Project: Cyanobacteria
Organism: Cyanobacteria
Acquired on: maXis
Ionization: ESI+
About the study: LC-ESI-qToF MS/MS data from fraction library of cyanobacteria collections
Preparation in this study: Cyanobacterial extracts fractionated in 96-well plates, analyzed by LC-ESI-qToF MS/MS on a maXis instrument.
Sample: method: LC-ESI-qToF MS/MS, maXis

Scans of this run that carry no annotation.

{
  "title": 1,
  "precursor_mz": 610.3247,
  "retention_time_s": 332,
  "peaks": {"132.074": 91, "141.093": 102, "175.100": 93, "177.051": 86, "182.116": 143, "196.138": 86, "210.145": 84, "238.077": 100, "266.072": 216, "268.067": 212, "269.069": 89, "270.065": 84, "270.158": 98, "274.110": 191, "297.082": 120, "318.097": 193, "322.158": 98, "341.178": 87, "376.699": 120, "387.103": 98, "389.165": 114, "410.207": 120, "414.253": 82, "451.238": 87, "453.248": 398, "497.244": 425, "498.246": 96, "510.338": 84, "526.269": 109, "533.291": 86, "573.069": 98, "594.302": 111, "607.344": 103, "608.319": 130, "608.417": 114, "610.330": 999}
}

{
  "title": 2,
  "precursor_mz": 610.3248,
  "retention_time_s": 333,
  "peaks": {"177.047": 51, "178.046": 47, "195.026": 55, "196.132": 51, "208.087": 48, "222.027": 53, "224.168": 52, "240.084": 65, "244.136": 54, "266.066": 194, "268.073": 55, "290.047": 49, "318.103": 128, "331.169": 66, "350.096": 54, "404.236": 61, "410.214": 78, "411.219": 80, "421.224": 56, "427.202": 51, "430.210": 50, "431.192": 64, "453.250": 278, "454.254": 55, "455.259": 73, "465.219": 61, "496.229": 51, "497.244": 193, "498.247": 177, "545.343": 73, "546.350": 59, "568.646": 56, "607.455": 51, "608.315": 105, "608.422": 59, "610.329": 999}
}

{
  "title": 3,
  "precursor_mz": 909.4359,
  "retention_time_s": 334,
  "peaks": {"182.026": 68, "200.035": 54, "210.055": 69, "228.066": 63, "401.149": 40, "439.232": 42, "452.135": 51, "841.453": 999, "842.457": 486, "843.455": 180, "844.462": 46, "906.219": 42, "909.444": 123}
}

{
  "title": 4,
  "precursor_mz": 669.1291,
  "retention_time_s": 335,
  "peaks": {"166.815": 88, "197.138": 97, "220.048": 89, "298.074": 100, "321.152": 86, "378.279": 89, "387.090": 205, "388.097": 177, "391.088": 242, "394.111": 91, "395.209": 156, "406.223": 91, "420.089": 91, "425.213": 214, "429.226": 88, "431.082": 120, "432.080": 84, "446.095": 91, "495.254": 100, "531.175": 102, "545.348": 274, "546.347": 126, "563.355": 112, "589.169": 537, "590.169": 170, "591.160": 148, "592.158": 121, "607.341": 147, "633.158": 456, "634.160": 250, "635.157": 237, "636.160": 177, "666.408": 104, "667.161": 91, "667.369": 365, "669.134": 999}
}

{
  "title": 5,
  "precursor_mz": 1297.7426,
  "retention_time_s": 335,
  "peaks": {"477.272": 42, "479.288": 999, "480.289": 335, "481.303": 448, "482.305": 200, "483.315": 66, "485.332": 81, "648.419": 131, "649.424": 80, "841.453": 327, "842.457": 177}
}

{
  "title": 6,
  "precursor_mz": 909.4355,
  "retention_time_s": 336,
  "peaks": {"182.029": 75, "210.058": 44, "225.084": 41, "228.068": 54, "425.203": 51, "452.127": 65, "471.275": 43, "481.300": 43, "672.304": 47, "809.232": 47, "841.456": 999, "842.458": 494, "843.458": 101, "844.423": 43, "844.463": 47, "850.266": 63, "909.441": 104}
}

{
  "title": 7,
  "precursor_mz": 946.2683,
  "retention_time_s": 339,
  "peaks": {"292.153": 71, "352.171": 65, "353.175": 60, "361.932": 53, "395.112": 50, "421.139": 406, "452.127": 586, "453.130": 170, "454.126": 310, "455.120": 65, "456.113": 65, "481.162": 535, "482.165": 176, "483.151": 89, "492.189": 58, "571.750": 49, "581.113": 217, "583.105": 72, "611.223": 83, "640.714": 51, "669.215": 65, "778.232": 74, "838.225": 90, "850.278": 341, "851.276": 199, "852.271": 248, "853.285": 70, "862.298": 49, "888.255": 54, "910.303": 365, "911.305": 223, "912.305": 245, "912.418": 56, "913.295": 113, "943.990": 59, "946.272": 999}
}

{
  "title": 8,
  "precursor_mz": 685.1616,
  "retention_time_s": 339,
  "peaks": {"180.116": 53, "180.137": 112, "206.117": 143, "207.121": 56, "224.128": 57, "235.127": 50, "357.135": 87, "401.124": 65, "403.123": 91, "421.130": 72, "423.119": 102, "435.116": 56, "447.105": 96, "451.121": 55, "452.122": 70, "461.308": 81, "462.300": 67, "474.154": 80, "476.147": 52, "487.160": 52, "521.211": 55, "547.214": 61, "549.212": 56, "603.121": 54, "605.200": 238, "606.202": 107, "607.198": 85, "608.215": 69, "640.442": 52, "649.187": 778, "650.190": 255, "651.187": 396, "652.194": 101, "653.190": 67, "681.384": 58, "685.167": 999}
}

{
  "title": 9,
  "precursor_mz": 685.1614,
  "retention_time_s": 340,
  "peaks": {"180.138": 51, "195.115": 39, "206.117": 105, "207.118": 46, "224.129": 74, "255.129": 40, "315.090": 72, "344.739": 39, "401.125": 87, "403.122": 143, "404.122": 55, "421.129": 160, "423.127": 67, "439.226": 50, "447.116": 69, "447.151": 43, "451.132": 43, "461.304": 109, "474.159": 213, "475.162": 42, "476.148": 77, "489.157": 40, "547.211": 139, "548.221": 72, "549.250": 40, "550.217": 57, "593.269": 39, "605.194": 299, "606.208": 85, "607.198": 62, "649.186": 870, "650.190": 348, "651.183": 256, "652.185": 151, "653.186": 59, "685.164": 999}
}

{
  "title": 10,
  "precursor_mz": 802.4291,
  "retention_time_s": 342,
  "peaks": {"129.077": 71, "161.094": 68, "170.026": 63, "192.102": 124, "231.129": 65, "244.124": 63, "249.948": 62, "270.181": 82, "273.143": 80, "331.112": 60, "397.978": 62, "401.161": 60, "410.717": 66, "411.144": 71, "434.992": 74, "446.209": 62, "463.668": 97, "480.293": 62, "557.278": 66, "561.282": 60, "565.737": 80, "570.310": 66, "580.186": 74, "584.337": 60, "665.284": 63, "672.320": 60, "689.348": 110, "716.405": 65, "724.300": 65, "745.400": 68, "757.693": 62, "787.202": 73, "789.449": 68, "798.388": 62, "800.457": 82, "802.437": 999}
}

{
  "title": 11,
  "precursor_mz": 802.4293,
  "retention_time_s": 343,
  "peaks": {"57.087": 50, "139.110": 68, "183.063": 56, "216.962": 55, "232.140": 54, "246.133": 53, "275.142": 50, "315.156": 52, "315.231": 65, "320.193": 53, "337.165": 55, "383.216": 62, "437.107": 50, "438.196": 108, "452.105": 55, "478.214": 61, "481.302": 66, "552.985": 66, "557.286": 53, "587.823": 54, "588.238": 52, "598.395": 50, "610.761": 52, "620.871": 57, "654.593": 52, "683.169": 52, "694.340": 65, "700.449": 50, "728.380": 57, "739.434": 60, "750.015": 54, "757.391": 52, "759.008": 69, "782.479": 54, "800.465": 96, "802.435": 999}
}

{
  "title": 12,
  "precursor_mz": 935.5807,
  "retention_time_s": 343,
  "peaks": {"479.288": 999, "480.292": 254, "481.302": 436, "482.303": 210}
}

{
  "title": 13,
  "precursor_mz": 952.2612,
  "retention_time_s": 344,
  "peaks": {"292.146": 78, "377.143": 61, "421.141": 346, "422.141": 60, "423.135": 49, "452.125": 286, "453.130": 72, "454.125": 292, "455.059": 44, "455.130": 130, "481.162": 252, "481.308": 47, "482.161": 139, "483.162": 105, "495.265": 54, "581.111": 48, "582.105": 78, "583.113": 134, "584.125": 88, "585.109": 44, "671.230": 58, "850.283": 86, "851.275": 71, "851.289": 111, "852.276": 150, "853.273": 175, "854.283": 111, "910.304": 91, "911.307": 153, "912.299": 283, "913.312": 138, "914.299": 162, "948.272": 999, "949.276": 710, "949.427": 61, "950.272": 511}
}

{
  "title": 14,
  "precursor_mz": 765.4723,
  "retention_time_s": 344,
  "peaks": {"125.060": 92, "142.085": 86, "177.102": 84, "202.115": 88, "224.161": 94, "240.110": 94, "251.126": 92, "287.143": 103, "289.174": 94, "317.106": 97, "335.716": 105, "341.204": 107, "345.190": 92, "355.164": 107, "360.975": 90, "422.308": 149, "443.288": 252, "468.165": 86, "481.008": 109, "484.304": 103, "489.334": 208, "529.557": 101, "535.276": 107, "539.352": 88, "558.354": 281, "571.388": 94, "604.396": 225, "605.414": 107, "607.401": 88, "646.703": 90, "703.497": 109, "718.537": 94, "727.458": 101, "758.700": 86, "761.447": 97, "765.477": 999}
}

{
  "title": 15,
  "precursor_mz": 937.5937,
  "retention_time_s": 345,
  "peaks": {"479.288": 999, "480.290": 280, "481.303": 844, "482.305": 224, "483.310": 82}
}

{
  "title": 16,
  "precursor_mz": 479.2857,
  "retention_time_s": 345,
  "peaks": {"178.060": 13, "188.052": 10, "188.106": 10, "196.043": 30, "197.046": 10, "209.956": 12, "214.054": 15, "228.161": 14, "240.252": 11, "242.083": 37, "242.104": 21, "270.172": 15, "282.139": 12, "310.166": 10, "324.180": 49, "335.202": 13, "337.937": 10, "341.183": 42, "342.185": 19, "343.198": 62, "344.198": 13, "345.221": 12, "375.184": 10, "399.158": 14, "427.129": 20, "430.151": 19, "434.126": 59, "435.793": 10, "437.102": 15, "455.111": 17, "464.053": 10, "464.138": 36, "471.271": 10, "475.918": 10, "477.275": 15, "479.288": 999}
}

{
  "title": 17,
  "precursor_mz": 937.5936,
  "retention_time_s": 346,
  "peaks": {"376.923": 45, "477.261": 57, "479.288": 999, "480.290": 292, "481.303": 725, "482.308": 169, "483.309": 45}
}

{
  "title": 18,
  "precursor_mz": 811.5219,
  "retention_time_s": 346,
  "peaks": {"125.059": 80, "140.107": 66, "169.085": 64, "171.037": 63, "200.038": 67, "213.170": 63, "262.009": 77, "292.134": 63, "294.993": 63, "306.204": 73, "325.199": 70, "332.246": 66, "374.250": 63, "375.105": 91, "387.165": 66, "394.318": 69, "401.225": 67, "451.039": 64, "453.134": 73, "479.292": 70, "521.249": 80, "559.788": 67, "568.903": 73, "584.200": 66, "645.742": 77, "665.140": 70, "669.752": 79, "678.625": 64, "678.801": 67, "688.700": 67, "767.459": 70, "769.865": 69, "807.491": 66, "808.229": 89, "809.233": 115, "811.533": 999}
}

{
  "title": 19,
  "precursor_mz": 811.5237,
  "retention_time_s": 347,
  "peaks": {"111.039": 77, "149.112": 64, "164.076": 64, "164.099": 62, "165.131": 77, "168.139": 65, "210.029": 65, "245.148": 70, "277.134": 88, "282.006": 72, "294.286": 85, "315.064": 72, "330.156": 83, "367.081": 67, "396.289": 85, "430.128": 65, "481.312": 64, "492.154": 69, "521.327": 75, "523.328": 80, "544.742": 72, "564.620": 69, "566.783": 70, "594.273": 67, "612.365": 67, "620.137": 67, "753.546": 69, "769.843": 77, "778.211": 69, "784.546": 65, "799.197": 74, "807.229": 72, "808.226": 114, "808.466": 74, "809.468": 108, "811.529": 999}
}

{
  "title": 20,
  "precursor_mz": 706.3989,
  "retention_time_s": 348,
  "peaks": {"110.095": 36, "149.131": 19, "180.137": 55, "181.141": 27, "202.084": 19, "203.149": 23, "224.125": 25, "232.146": 21, "246.110": 22, "272.209": 19, "281.124": 23, "293.174": 18, "361.183": 24, "362.182": 20, "366.140": 19, "420.111": 18, "430.257": 73, "448.264": 23, "503.210": 19, "511.310": 27, "537.240": 18, "543.367": 25, "544.621": 18, "545.321": 115, "546.324": 33, "547.434": 18, "559.354": 27, "570.290": 19, "572.641": 18, "676.294": 18, "687.425": 20, "702.410": 22, "702.456": 24, "703.433": 58, "704.442": 36, "706.403": 999}
}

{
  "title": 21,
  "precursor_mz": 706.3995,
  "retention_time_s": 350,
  "peaks": {"65.928": 27, "110.096": 52, "111.102": 31, "164.127": 24, "180.140": 38, "202.087": 57, "206.120": 49, "207.138": 44, "218.116": 25, "292.142": 25, "299.140": 32, "335.182": 31, "389.238": 34, "397.153": 25, "427.294": 25, "430.255": 96, "431.254": 70, "493.250": 25, "521.799": 25, "522.172": 26, "532.319": 57, "542.364": 40, "543.355": 61, "545.318": 257, "546.323": 117, "550.332": 32, "596.322": 26, "626.457": 25, "640.468": 29, "648.714": 27, "664.406": 25, "676.311": 32, "702.437": 28, "703.433": 102, "704.440": 73, "706.403": 999}
}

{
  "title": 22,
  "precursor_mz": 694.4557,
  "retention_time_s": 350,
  "peaks": {"47.015": 43, "98.103": 44, "100.116": 58, "130.042": 43, "184.018": 44, "196.067": 47, "196.167": 208, "197.174": 53, "209.084": 45, "217.088": 44, "224.163": 70, "251.114": 48, "266.142": 110, "294.023": 45, "310.232": 45, "323.972": 45, "350.416": 47, "366.212": 45, "383.291": 220, "384.292": 188, "405.275": 69, "421.301": 45, "452.245": 44, "454.121": 47, "553.355": 44, "582.306": 71, "589.098": 59, "592.329": 58, "597.314": 44, "641.556": 45, "653.451": 47, "655.112": 46, "676.470": 47, "691.432": 100, "692.445": 110, "694.462": 999}
}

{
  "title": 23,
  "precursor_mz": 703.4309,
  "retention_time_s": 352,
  "peaks": {"110.096": 200, "144.923": 111, "147.053": 113, "167.144": 106, "180.105": 98, "180.140": 275, "202.122": 263, "210.159": 119, "260.112": 104, "277.184": 115, "293.191": 119, "299.133": 123, "330.199": 100, "335.175": 161, "371.706": 108, "425.269": 134, "427.297": 555, "428.298": 156, "430.211": 98, "430.261": 328, "431.254": 140, "441.107": 100, "449.263": 131, "450.321": 98, "458.803": 115, "542.359": 234, "543.347": 98, "545.320": 999, "546.322": 206, "550.755": 129, "558.343": 106, "636.792": 115, "677.413": 104, "688.376": 129, "701.421": 202, "703.441": 509}
}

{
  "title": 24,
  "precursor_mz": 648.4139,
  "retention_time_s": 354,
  "peaks": {"109.102": 39, "130.085": 39, "139.006": 39, "141.088": 51, "152.141": 37, "168.031": 35, "180.046": 35, "196.168": 107, "197.170": 35, "202.079": 37, "210.151": 39, "224.166": 107, "243.161": 176, "244.161": 36, "267.140": 35, "278.202": 44, "313.142": 42, "324.191": 40, "383.290": 196, "384.288": 97, "388.216": 40, "405.268": 47, "406.278": 81, "407.164": 39, "425.098": 35, "449.282": 47, "485.307": 69, "486.320": 63, "490.191": 52, "530.276": 38, "532.845": 44, "548.332": 39, "573.326": 42, "645.360": 68, "646.399": 203, "648.416": 999}
}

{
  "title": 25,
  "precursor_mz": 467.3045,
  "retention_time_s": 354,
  "peaks": {"101.064": 77, "126.089": 74, "129.054": 70, "130.071": 77, "131.079": 92, "137.103": 74, "140.970": 77, "143.072": 182, "145.062": 89, "155.039": 82, "167.002": 80, "169.015": 70, "169.054": 79, "175.097": 117, "187.035": 71, "190.052": 76, "229.087": 117, "231.064": 80, "244.080": 73, "253.062": 103, "253.180": 70, "265.127": 85, "272.071": 71, "335.234": 138, "344.765": 70, "419.132": 89, "423.160": 79, "429.211": 999, "429.716": 413, "430.213": 170, "430.718": 74, "431.222": 76, "438.223": 74, "445.179": 73, "450.726": 70, "464.319": 135}
}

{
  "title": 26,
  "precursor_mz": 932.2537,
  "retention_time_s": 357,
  "peaks": {"182.015": 104, "224.074": 153, "250.059": 112, "292.154": 210, "351.203": 112, "352.179": 130, "406.680": 145, "415.757": 116, "421.139": 493, "422.141": 190, "438.112": 112, "477.275": 108, "481.161": 345, "481.329": 112, "482.163": 122, "603.224": 116, "609.201": 595, "610.199": 133, "611.193": 135, "669.224": 534, "669.396": 120, "670.219": 247, "671.212": 324, "672.205": 104, "672.241": 157, "705.201": 214, "706.203": 177, "707.199": 171, "708.208": 118, "739.261": 155, "823.305": 106, "837.258": 120, "896.278": 110, "897.290": 122, "930.192": 124, "932.260": 999}
}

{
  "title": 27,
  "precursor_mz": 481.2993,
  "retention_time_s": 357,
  "peaks": {"98.975": 61, "109.016": 62, "161.074": 62, "172.004": 74, "192.143": 60, "196.039": 141, "198.182": 65, "209.957": 62, "214.069": 110, "243.934": 66, "249.121": 69, "253.054": 64, "262.011": 69, "274.097": 84, "305.939": 67, "314.093": 66, "324.184": 85, "333.960": 61, "341.201": 65, "342.183": 87, "361.054": 66, "384.698": 70, "398.101": 74, "404.060": 74, "416.129": 90, "417.232": 65, "434.128": 172, "453.301": 60, "461.146": 85, "464.138": 121, "465.134": 64, "466.302": 62, "475.827": 64, "479.132": 64, "479.289": 999, "481.302": 772}
}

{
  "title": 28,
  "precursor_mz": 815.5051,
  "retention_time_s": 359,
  "peaks": {"99.041": 109, "109.004": 130, "111.045": 363, "134.009": 97, "143.069": 191, "151.077": 109, "161.087": 103, "161.130": 105, "172.004": 93, "175.097": 324, "184.040": 91, "190.124": 111, "207.137": 247, "225.105": 95, "225.153": 128, "243.160": 320, "244.159": 168, "289.915": 103, "313.174": 93, "427.108": 99, "467.294": 251, "468.304": 130, "485.310": 701, "486.312": 182, "522.272": 105, "528.742": 99, "562.409": 97, "581.335": 93, "645.375": 113, "651.216": 105, "660.375": 101, "665.849": 95, "751.504": 95, "778.470": 105, "800.464": 97, "815.513": 999}
}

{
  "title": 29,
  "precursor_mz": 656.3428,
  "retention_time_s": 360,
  "peaks": {"85.112": 70, "111.985": 70, "134.095": 117, "139.114": 182, "172.108": 67, "186.127": 66, "206.118": 84, "206.963": 65, "211.131": 116, "215.756": 61, "216.101": 999, "216.166": 67, "217.110": 259, "226.070": 79, "226.954": 105, "234.122": 63, "244.133": 118, "246.139": 65, "254.130": 192, "257.094": 61, "310.156": 111, "343.203": 66, "347.197": 70, "359.185": 62, "380.277": 66, "441.253": 424, "442.259": 83, "443.250": 87, "501.220": 71, "578.806": 68, "585.307": 61, "596.285": 107, "619.146": 65, "630.889": 78, "654.368": 72, "656.343": 613}
}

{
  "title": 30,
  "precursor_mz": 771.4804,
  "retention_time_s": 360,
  "peaks": {"140.069": 82, "157.100": 89, "166.030": 163, "177.089": 91, "223.067": 89, "233.084": 96, "262.093": 76, "267.023": 85, "274.167": 74, "275.018": 100, "297.181": 96, "307.110": 74, "329.198": 89, "404.208": 89, "448.212": 74, "487.525": 74, "549.513": 80, "573.260": 96, "586.728": 85, "598.248": 76, "666.388": 89, "687.149": 74, "695.842": 78, "699.412": 82, "705.985": 92, "706.504": 74, "713.291": 92, "726.744": 80, "740.355": 74, "754.316": 89, "758.832": 82, "767.411": 112, "768.423": 78, "769.404": 76, "769.804": 76, "771.488": 999}
}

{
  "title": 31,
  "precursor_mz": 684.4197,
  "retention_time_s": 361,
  "peaks": {"126.094": 199, "134.099": 195, "155.091": 195, "179.129": 207, "180.102": 191, "180.135": 541, "199.133": 179, "206.119": 999, "207.120": 195, "208.131": 207, "224.130": 450, "227.125": 191, "239.174": 191, "273.979": 195, "306.678": 183, "315.170": 187, "346.063": 211, "364.295": 179, "407.709": 223, "423.135": 187, "461.301": 533, "462.298": 235, "498.115": 255, "537.727": 183, "569.587": 239, "647.326": 211, "650.195": 239, "666.405": 235, "667.441": 283, "681.338": 549, "681.378": 553, "681.457": 275, "682.338": 215, "682.393": 251, "682.466": 287, "684.426": 979}
}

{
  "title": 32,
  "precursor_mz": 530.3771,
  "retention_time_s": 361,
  "peaks": {"106.077": 76, "145.061": 56, "158.961": 56, "171.996": 70, "209.095": 59, "247.086": 61, "266.110": 85, "293.098": 56, "311.102": 59, "339.156": 74, "339.709": 76, "345.992": 67, "356.658": 65, "361.683": 79, "371.185": 62, "384.081": 76, "390.198": 70, "395.262": 74, "398.772": 62, "405.228": 77, "415.250": 54, "428.206": 56, "429.211": 54, "435.688": 86, "456.278": 54, "459.161": 58, "461.501": 54, "472.204": 76, "480.261": 61, "484.207": 54, "486.356": 58, "497.231": 64, "510.724": 67, "512.308": 74, "527.346": 83, "530.380": 999}
}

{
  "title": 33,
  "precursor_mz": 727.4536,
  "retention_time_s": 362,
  "peaks": {"147.089": 97, "171.000": 73, "180.105": 80, "212.070": 73, "216.100": 114, "225.167": 93, "230.125": 87, "244.132": 78, "260.176": 95, "268.068": 78, "305.146": 97, "306.155": 85, "322.137": 75, "333.182": 71, "349.165": 88, "354.683": 78, "371.962": 87, "389.220": 76, "390.289": 80, "428.193": 115, "448.261": 81, "457.269": 73, "516.194": 75, "516.321": 90, "545.310": 124, "546.336": 115, "557.289": 73, "562.295": 105, "662.503": 75, "668.443": 73, "680.292": 87, "697.680": 95, "721.324": 75, "724.407": 178, "725.405": 92, "727.458": 999}
}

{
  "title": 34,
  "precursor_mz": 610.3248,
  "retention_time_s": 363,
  "peaks": {"177.045": 15, "180.008": 11, "200.105": 14, "201.100": 12, "204.044": 12, "205.050": 9, "214.104": 11, "241.128": 13, "273.099": 16, "274.112": 22, "289.060": 24, "291.068": 8, "293.093": 13, "303.075": 13, "306.100": 8, "318.100": 94, "319.102": 14, "378.189": 10, "410.212": 39, "411.212": 14, "416.159": 9, "421.230": 19, "422.226": 13, "431.189": 11, "453.253": 171, "454.256": 82, "455.258": 17, "465.217": 34, "466.222": 10, "469.241": 10, "497.244": 188, "498.244": 58, "499.239": 12, "499.280": 12, "500.231": 10, "610.328": 999}
}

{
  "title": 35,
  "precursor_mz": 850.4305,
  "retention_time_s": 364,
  "peaks": {"91.910": 34, "141.110": 47, "183.023": 25, "189.096": 26, "196.128": 26, "200.039": 24, "215.113": 26, "228.070": 54, "264.136": 25, "297.085": 25, "337.147": 26, "349.266": 25, "385.211": 51, "386.210": 57, "415.205": 26, "433.710": 29, "440.701": 24, "444.918": 25, "480.269": 29, "481.284": 25, "484.282": 26, "566.802": 24, "617.284": 50, "641.359": 24, "671.298": 25, "700.338": 28, "702.349": 27, "728.324": 44, "729.402": 26, "782.367": 27, "793.410": 39, "813.801": 28, "822.449": 26, "847.530": 28, "848.332": 36, "850.435": 999}
}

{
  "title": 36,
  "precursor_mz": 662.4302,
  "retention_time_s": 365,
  "peaks": {"107.086": 82, "133.087": 69, "165.074": 74, "182.154": 231, "185.078": 68, "186.056": 64, "210.146": 229, "220.207": 74, "223.052": 64, "242.168": 68, "243.079": 68, "262.154": 73, "265.156": 65, "275.123": 68, "291.112": 76, "324.101": 73, "357.214": 76, "363.198": 69, "383.293": 298, "384.304": 89, "397.303": 120, "401.156": 70, "405.267": 135, "410.869": 66, "455.446": 70, "480.314": 65, "490.248": 68, "564.383": 66, "572.926": 65, "588.243": 65, "596.316": 82, "596.395": 66, "596.478": 74, "597.327": 86, "660.364": 66, "662.434": 999}
}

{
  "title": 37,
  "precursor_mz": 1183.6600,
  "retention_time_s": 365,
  "peaks": {"179.142": 54, "282.163": 53, "302.132": 49, "309.168": 53, "317.152": 48, "364.230": 44, "404.472": 58, "410.200": 47, "448.207": 50, "470.152": 43, "497.244": 48, "498.244": 62, "508.218": 54, "596.325": 80, "598.277": 47, "601.436": 52, "602.364": 50, "607.734": 44, "609.944": 46, "610.264": 55, "610.327": 999, "611.330": 288, "612.328": 194, "613.344": 47, "614.639": 42, "614.790": 43, "616.430": 43, "658.330": 43, "667.323": 52, "675.724": 48, "758.322": 46, "765.910": 58, "891.518": 43, "924.580": 44, "1120.615": 43}
}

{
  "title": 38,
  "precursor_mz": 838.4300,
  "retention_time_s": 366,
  "peaks": {"93.893": 103, "135.118": 98, "137.124": 98, "164.105": 101, "179.073": 98, "213.074": 98, "222.060": 105, "243.163": 117, "245.116": 187, "251.154": 105, "293.143": 98, "300.050": 115, "307.207": 117, "309.147": 119, "310.157": 138, "315.195": 103, "328.191": 117, "359.194": 243, "416.273": 115, "419.185": 98, "422.108": 98, "425.205": 164, "432.931": 98, "439.158": 101, "454.278": 138, "458.151": 126, "472.284": 161, "544.295": 101, "575.234": 101, "597.105": 103, "618.346": 161, "682.446": 117, "697.749": 110, "802.198": 112, "836.433": 208, "838.440": 999}
}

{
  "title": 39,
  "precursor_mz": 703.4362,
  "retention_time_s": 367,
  "peaks": {"180.138": 20, "202.117": 12, "220.167": 25, "299.138": 20, "332.218": 28, "376.221": 14, "399.293": 14, "427.292": 300, "428.293": 63, "429.305": 17, "430.265": 17, "445.303": 23, "519.291": 48, "542.356": 141, "543.358": 47, "545.317": 50, "546.318": 18, "700.429": 12, "701.421": 71, "703.440": 999}
}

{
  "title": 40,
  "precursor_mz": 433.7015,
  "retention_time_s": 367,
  "peaks": {"120.080": 46, "122.024": 48, "137.997": 50, "159.009": 47, "159.105": 52, "160.020": 48, "168.041": 49, "180.078": 60, "184.043": 76, "185.051": 48, "192.041": 46, "226.953": 48, "236.166": 49, "246.164": 48, "258.138": 45, "278.069": 50, "285.082": 51, "289.102": 49, "300.933": 46, "301.193": 47, "312.153": 47, "317.222": 48, "323.156": 49, "339.706": 62, "352.076": 46, "361.137": 48, "371.131": 52, "373.172": 45, "385.217": 46, "390.167": 52, "397.239": 46, "401.166": 47, "405.691": 77, "418.329": 53, "423.180": 56, "433.704": 999}
}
